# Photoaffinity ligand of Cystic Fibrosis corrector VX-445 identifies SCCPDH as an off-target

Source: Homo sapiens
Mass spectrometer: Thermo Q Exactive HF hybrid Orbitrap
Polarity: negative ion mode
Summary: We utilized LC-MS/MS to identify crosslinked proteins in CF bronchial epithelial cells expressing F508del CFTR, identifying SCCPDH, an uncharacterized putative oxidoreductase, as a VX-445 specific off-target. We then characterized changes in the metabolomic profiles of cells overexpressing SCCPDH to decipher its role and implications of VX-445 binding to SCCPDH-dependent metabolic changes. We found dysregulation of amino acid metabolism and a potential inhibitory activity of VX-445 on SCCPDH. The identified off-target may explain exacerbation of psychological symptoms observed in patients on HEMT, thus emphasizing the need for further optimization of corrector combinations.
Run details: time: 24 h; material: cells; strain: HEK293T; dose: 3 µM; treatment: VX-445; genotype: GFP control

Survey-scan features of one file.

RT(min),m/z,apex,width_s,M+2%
9.11,116.928,1.5e5,27,-
9.11,489.017,2.6e4,7,-
9.12,252.039,5.7e4,8,-
9.12,156.077,2.4e4,6,-
9.12,293.063,2.3e4,7,-
9.13,467.035,3.4e4,7,-
9.13,271.082,2.9e4,6,-
9.14,391.040,3.1e4,6,-
9.14,241.092,2.7e4,6,-
9.14,131.082,2.1e5,5,-
9.15,210.028,4.9e4,10,-
9.16,229.046,6.3e4,5,-
9.17,247.057,2.0e5,6,-
9.18,280.104,2.6e4,5,-
9.18,450.173,5.8e4,5,-
9.19,231.027,5.1e4,6,-
9.25,420.022,3.7e4,7,-
9.25,278.994,2.3e4,7,-
9.25,154.061,2.3e5,2,-
9.25,322.045,1.5e5,7,-
9.27,241.012,8.7e4,5,5
9.29,460.028,3.8e4,7,-
9.30,422.088,7.9e4,6,-
9.33,116.928,1.7e5,50,-
9.33,194.946,1.8e5,17,-
9.33,434.864,3.1e4,36,-
9.34,195.051,1.8e5,6,-
9.35,115.003,4.0e4,10,-
9.35,213.085,2.9e4,6,-
9.35,135.029,2.7e4,7,-
9.35,336.888,4.5e4,37,-
9.35,84.009,2.3e4,41,-
9.37,191.019,2.1e5,36,-
9.38,171.006,8.4e4,5,-
9.38,225.099,3.4e4,6,-
9.39,336.051,2.6e4,5,-
9.39,392.013,2.9e4,4,-
9.40,489.990,2.3e4,5,-
9.42,191.019,2.2e5,6,-
9.43,371.015,4.0e4,6,-
9.44,195.051,9.7e4,2,-
9.45,131.082,5.0e4,7,-
9.47,357.000,6.2e4,27,-
9.47,334.126,3.2e4,5,-
9.48,133.014,2.0e5,8,-
9.52,258.039,1.9e5,5,-
9.52,91.030,2.8e4,81,-
9.56,220.988,2.4e4,23,-
9.59,134.865,2.4e4,37,-
9.61,784.152,3.4e4,6,-
9.64,133.014,1.5e5,3,-
9.66,387.010,2.6e4,11,-
9.66,194.946,1.6e5,36,-
9.66,289.033,1.1e5,7,-
9.67,132.867,6.0e4,38,-
9.67,134.864,3.5e4,38,-
9.68,412.883,5.3e4,43,-
9.69,106.041,9.0e4,1,-
9.74,133.013,1.7e5,2,-
9.77,394.059,2.6e4,7,-
9.79,133.014,1.8e5,11,-
9.79,134.046,1.4e5,12,-
9.86,95.025,3.3e4,109,-
9.87,382.551,3.5e4,7,-
9.87,373.102,5.0e4,6,-
9.93,261.109,1.1e5,6,-
9.93,191.019,2.3e5,28,-
9.94,354.061,1.2e5,5,6
9.94,449.153,5.3e4,6,-
9.94,174.956,2.1e5,51,-
9.95,195.051,1.1e5,29,-
9.97,711.092,5.1e4,4,-
9.97,782.063,4.5e4,6,-
9.97,858.058,3.7e4,6,-
9.97,993.659,3.6e4,3,-
9.97,111.008,2.4e4,12,-
9.97,112.937,1.0e5,5,-
9.97,730.091,5.6e4,5,-
9.97,662.605,4.8e4,4,-
9.97,267.010,2.3e4,14,-
9.98,73.569,7.6e4,6,-
9.98,994.161,2.3e4,3,-
9.98,377.114,1.7e5,7,5
9.99,174.956,2.1e5,5,-
10.00,290.968,3.4e4,6,-
10.01,235.003,2.4e4,19,-
10.01,884.172,9.5e4,5,-
10.02,285.001,2.5e4,15,-
10.02,133.013,1.9e5,5,-
10.02,195.051,1.4e5,3,-
10.02,106.040,8.0e4,1,-
10.03,885.175,3.1e4,5,-
10.03,319.043,6.8e4,6,-
10.03,906.155,2.3e4,4,-
10.04,134.027,5.2e4,6,-
10.04,133.013,2.0e5,2,-
10.04,195.050,1.3e5,1,-
10.04,243.042,9.5e4,8,-
10.04,106.040,9.5e4,1,-
10.04,443.128,6.2e4,5,12
10.04,222.060,3.6e4,5,-
10.04,465.110,3.5e4,5,-
10.04,320.985,3.0e4,7,-
10.04,120.012,2.3e4,4,-
10.05,116.025,2.6e4,179,-
10.05,192.023,2.4e4,17,-
10.06,481.090,3.6e4,5,-
10.06,222.057,2.7e4,6,-
10.06,195.050,1.2e5,1,-
10.07,133.013,1.8e5,1,-
10.08,174.955,2.2e5,3,-
10.08,90.010,6.1e4,37,-
10.08,341.019,6.3e4,9,-
10.09,133.013,1.6e5,4,-
10.09,195.051,1.1e5,3,-
10.09,356.999,5.4e4,8,-
10.09,438.996,3.8e4,8,-
10.11,174.956,2.3e5,4,-
10.11,111.008,2.5e4,11,-
10.14,195.051,9.3e4,10,-
10.16,194.946,9.3e4,4,-
10.18,412.883,2.6e4,12,-
10.19,134.864,3.0e4,14,-
10.19,94.995,2.3e4,16,-
10.19,164.956,3.9e4,13,-
10.20,194.946,9.6e4,8,-
10.21,533.106,5.2e4,6,-
10.21,112.985,2.1e5,19,-
10.22,338.067,5.1e4,5,-
10.23,132.867,5.4e4,14,-
10.23,216.928,5.1e4,12,-
10.23,314.906,4.1e4,13,-
10.25,174.956,2.5e5,12,-
10.27,91.030,2.9e4,44,-
10.29,96.960,1.1e5,9,-
10.29,558.065,3.5e4,6,-
10.31,160.975,1.3e5,1,-
10.31,116.928,1.2e5,17,-
10.32,132.980,4.6e4,1,-
10.33,112.985,1.6e5,10,-
10.33,164.944,6.5e4,2,-
10.33,392.906,2.9e4,4,-
10.35,289.949,1.0e5,3,25
10.35,235.926,6.8e4,5,-
10.35,262.930,6.5e4,3,56
10.35,226.966,4.6e4,10,-
10.35,304.909,3.6e4,5,-
10.35,500.920,7.1e4,5,-
10.35,288.937,5.1e4,9,-
10.36,175.968,4.0e4,8,-
10.36,86.994,5.0e4,2,-
10.36,502.917,4.1e4,3,-
10.36,742.802,2.8e4,5,-
10.36,78.959,2.0e5,1,-
10.36,388.937,8.8e4,7,-
10.36,501.921,3.8e4,6,-
10.36,192.939,3.5e4,9,-
10.37,131.984,1.1e5,3,-
10.37,173.926,6.0e4,7,-
10.38,386.939,2.3e5,6,-
10.38,116.928,1.4e5,4,-
10.38,244.964,2.3e4,5,-
10.38,278.925,6.3e4,8,-
10.38,129.936,3.1e4,7,-
10.38,789.034,2.8e4,5,-
10.38,405.495,2.4e4,2,-
10.39,132.980,1.4e5,7,-
10.39,393.511,4.9e4,4,-
10.39,148.949,4.2e4,5,-
10.39,210.950,1.1e5,10,-
10.39,427.499,2.6e4,5,-
10.40,164.944,1.1e5,9,-
10.40,279.916,3.6e4,4,-
10.40,336.521,1.5e5,5,-
10.40,617.060,1.3e5,4,-
10.40,134.047,7.5e4,46,-
10.40,370.508,5.9e4,5,-
10.40,275.957,5.6e4,6,-
10.40,404.496,4.5e4,4,-
10.40,628.057,2.7e4,6,-
10.40,651.048,2.7e4,4,-
10.40,78.959,2.1e5,3,-
10.40,102.988,7.0e4,7,-
10.40,276.954,4.0e4,7,-
10.40,144.923,3.6e4,5,-
10.40,280.913,3.3e4,4,-
10.40,430.477,2.8e4,2,-
10.40,120.944,2.7e4,5,-
10.40,151.521,2.7e4,5,-
10.40,389.938,2.5e4,7,-
10.41,278.915,1.2e5,5,-
10.41,100.933,8.8e4,8,-
10.41,788.031,6.1e4,4,-
10.41,392.896,4.1e4,5,38
10.41,120.954,3.4e4,10,-
10.41,704.043,3.1e4,4,-
10.41,262.902,2.8e4,4,-
10.41,98.956,1.8e5,1,-
10.41,210.940,1.5e5,5,-
10.41,115.989,1.1e5,3,-
10.41,194.927,4.2e4,2,-
10.41,362.507,2.8e4,4,-
10.42,136.939,6.3e4,4,-
10.42,161.979,4.7e4,8,-
10.42,97.959,3.0e4,5,-
10.43,116.928,1.3e5,2,-
10.43,86.994,6.1e4,5,-
10.43,396.489,3.4e4,3,-
10.43,262.912,2.4e4,6,-
10.43,666.045,2.4e4,4,-
10.43,726.012,2.7e4,3,-
10.44,116.928,1.3e5,3,-
10.45,89.024,2.4e5,10,-
10.45,78.959,2.1e5,3,-
10.46,349.054,2.3e4,7,-
10.47,248.078,3.5e4,14,-
10.48,132.867,3.8e4,4,-
10.48,202.072,2.5e4,14,-
10.49,158.983,2.3e4,2,-
10.51,116.928,9.3e4,2,-
10.53,132.867,4.5e4,3,-
10.57,259.023,1.8e5,7,-
10.59,112.985,1.9e5,9,-
10.60,160.976,8.2e4,7,-
10.60,232.932,2.5e4,19,-
10.62,89.024,2.2e5,2,-
10.62,116.928,1.0e5,8,-
10.62,107.025,4.5e4,34,-
10.63,159.979,5.6e4,8,-
10.63,132.867,6.3e4,6,-
10.63,134.864,3.3e4,28,-
10.66,91.030,2.7e4,15,-
10.66,112.985,1.8e5,3,-
10.66,132.867,6.2e4,2,-
10.67,112.985,1.9e5,6,-
10.68,78.959,2.2e5,9,-
10.69,132.867,5.7e4,2,-
10.72,89.024,2.3e5,8,-
10.74,89.024,2.3e5,3,-
10.74,158.978,2.2e5,1,-
10.74,90.010,5.4e4,12,-
10.75,587.031,5.0e4,8,9
10.75,685.009,2.9e4,9,-
10.75,78.959,2.4e5,12,-
10.75,425.081,6.5e4,6,-
10.75,231.932,5.8e4,26,-
10.76,116.928,9.0e4,4,-
10.76,158.978,2.0e5,2,-
10.78,350.103,3.4e4,6,-
10.78,196.894,3.1e4,25,-
10.79,132.867,5.3e4,6,-
10.79,241.060,2.6e4,34,-
10.80,112.985,2.0e5,9,-
10.80,191.019,2.1e5,7,-
10.80,116.928,8.0e4,3,-
10.82,89.024,2.4e5,5,-
10.82,132.867,5.8e4,1,-
10.84,132.867,5.5e4,2,-
10.84,536.070,2.7e4,6,-
10.85,216.928,3.2e4,23,-
10.88,132.867,5.3e4,5,-
10.88,164.956,3.3e4,31,-
10.88,176.935,2.9e4,31,-
10.89,104.025,3.9e4,163,-
10.89,116.928,8.2e4,8,-
10.92,194.946,5.4e4,29,-
10.92,353.005,5.4e4,7,-
10.93,588.076,1.5e5,6,-
10.93,195.051,3.4e4,31,-
10.95,589.080,2.6e4,6,-
10.95,78.959,2.2e5,18,-
10.96,112.985,1.8e5,2,-
10.96,133.014,4.4e4,28,-
10.96,731.107,2.5e4,6,-
10.96,89.024,2.3e5,7,-
10.96,709.124,4.9e4,6,-
10.97,633.128,5.4e4,7,10
10.97,649.093,2.7e4,6,-
10.97,427.026,2.6e4,33,-
10.97,111.008,3.2e4,9,-
10.99,524.940,2.5e4,50,-
10.99,426.023,2.1e5,54,-
11.00,402.995,7.7e4,36,-
11.00,89.024,2.4e5,4,-
11.00,90.010,5.7e4,19,-
11.05,112.985,1.9e5,13,-
11.05,116.928,8.6e4,6,-
11.07,146.961,9.9e4,5,-
11.10,178.948,5.3e4,2,-
11.10,89.024,2.2e5,3,-
11.11,158.978,9.2e4,3,-
11.11,176.960,3.1e4,2,-
11.12,118.966,5.4e4,3,-
11.12,107.025,4.4e4,4,-
11.12,176.960,4.3e4,1,-
11.13,378.868,2.5e4,19,-
11.14,164.927,4.3e4,20,-
11.14,175.959,1.3e5,6,-
11.14,134.047,5.9e4,4,-
11.14,208.917,3.7e4,6,-
11.15,226.927,8.9e4,31,-
11.15,434.872,7.2e4,7,-
11.15,118.966,6.6e4,2,-
11.15,440.838,3.9e4,9,-
11.15,502.860,2.7e4,8,-
11.16,178.948,8.3e4,5,-
11.16,176.960,4.7e4,3,-
11.16,89.024,2.3e5,2,-
11.16,78.959,1.9e5,2,-
11.16,107.025,4.6e4,2,-
11.16,372.902,3.6e4,14,-
11.16,176.952,2.6e4,10,-
11.17,310.880,6.5e4,14,-
11.17,564.831,3.5e4,6,-
11.18,208.917,3.5e4,4,-
11.18,91.030,2.8e4,30,-
11.18,116.928,6.6e4,3,-
11.18,242.944,3.4e4,43,-
11.19,89.024,2.2e5,4,-
11.19,176.960,4.1e4,7,-
11.20,178.949,7.8e4,7,-
11.20,134.047,6.0e4,3,-
11.20,95.025,2.9e4,5,-
11.20,96.960,2.6e4,3,-
11.21,107.025,4.6e4,3,-
11.21,104.025,3.9e4,8,-
11.23,116.928,6.5e4,2,-
11.23,109.040,3.5e4,11,-
11.23,112.985,1.8e5,3,-
11.24,132.867,4.4e4,11,-
11.25,106.041,8.2e4,2,-
11.25,107.025,4.9e4,4,-
11.26,89.024,2.1e5,2,-
11.26,134.047,6.2e4,12,-
11.29,158.978,6.4e4,1,-
11.29,132.867,4.9e4,2,-
11.30,338.989,9.4e4,11,-
11.30,89.024,2.0e5,5,-
11.30,90.010,5.4e4,9,-
11.32,132.867,4.7e4,2,-
11.32,190.928,3.8e4,7,-
11.33,90.010,5.1e4,1,-
11.34,107.025,4.4e4,10,-
11.35,106.041,4.5e4,2,-
11.35,191.019,8.6e4,6,-
11.35,90.010,5.7e4,9,-
11.37,89.024,2.4e5,10,-
11.37,109.040,3.3e4,1,-
11.37,95.025,2.9e4,11,-
11.38,158.978,6.3e4,3,-
11.38,604.071,1.7e5,6,-
11.38,742.071,3.3e4,8,-
11.39,112.985,1.9e5,6,-
11.39,146.961,1.5e5,4,-
11.39,116.928,7.8e4,10,-
11.39,104.025,4.0e4,32,-
11.40,78.959,1.8e5,19,-
11.40,191.019,1.3e5,9,-
11.41,158.978,5.7e4,5,-
11.42,116.928,7.3e4,2,-
11.44,112.985,1.8e5,4,-
11.45,116.928,6.5e4,1,-
11.46,132.867,5.2e4,10,-
11.46,112.985,1.8e5,1,-
11.47,116.928,6.8e4,2,-
11.47,134.046,6.0e4,2,-
11.50,116.928,6.4e4,2,-
11.50,91.030,2.8e4,17,-
11.51,134.046,6.2e4,2,-
11.51,107.025,4.2e4,2,-
11.51,116.928,6.8e4,5,-
11.55,146.961,1.1e5,3,-
11.56,112.985,1.8e5,2,-
11.56,191.019,1.1e5,3,-
11.56,89.024,2.1e5,6,-
11.56,132.867,5.8e4,9,-
11.57,134.047,5.8e4,6,-
11.57,158.978,5.3e4,3,-
11.59,369.000,3.1e4,18,-
11.60,116.928,6.5e4,1,-
11.60,248.910,3.2e4,81,-
11.61,134.046,5.9e4,3,-
11.62,89.024,2.1e5,2,-
11.62,90.010,5.3e4,12,-
11.63,146.961,1.0e5,3,-
11.66,524.930,3.3e4,185,-
11.67,372.462,3.0e4,6,-
11.67,132.867,6.4e4,3,-
11.67,91.030,2.7e4,7,-
11.68,116.928,6.6e4,2,-
11.70,146.961,9.0e4,3,-
11.70,132.867,6.0e4,1,-
11.73,112.985,2.0e5,7,-
11.73,132.867,6.4e4,5,-
11.73,107.025,4.7e4,23,-
11.74,146.961,8.7e4,4,-
11.74,95.025,3.2e4,55,-
11.76,158.978,4.7e4,12,-
11.77,164.956,2.6e4,32,-
11.78,112.985,1.8e5,1,-
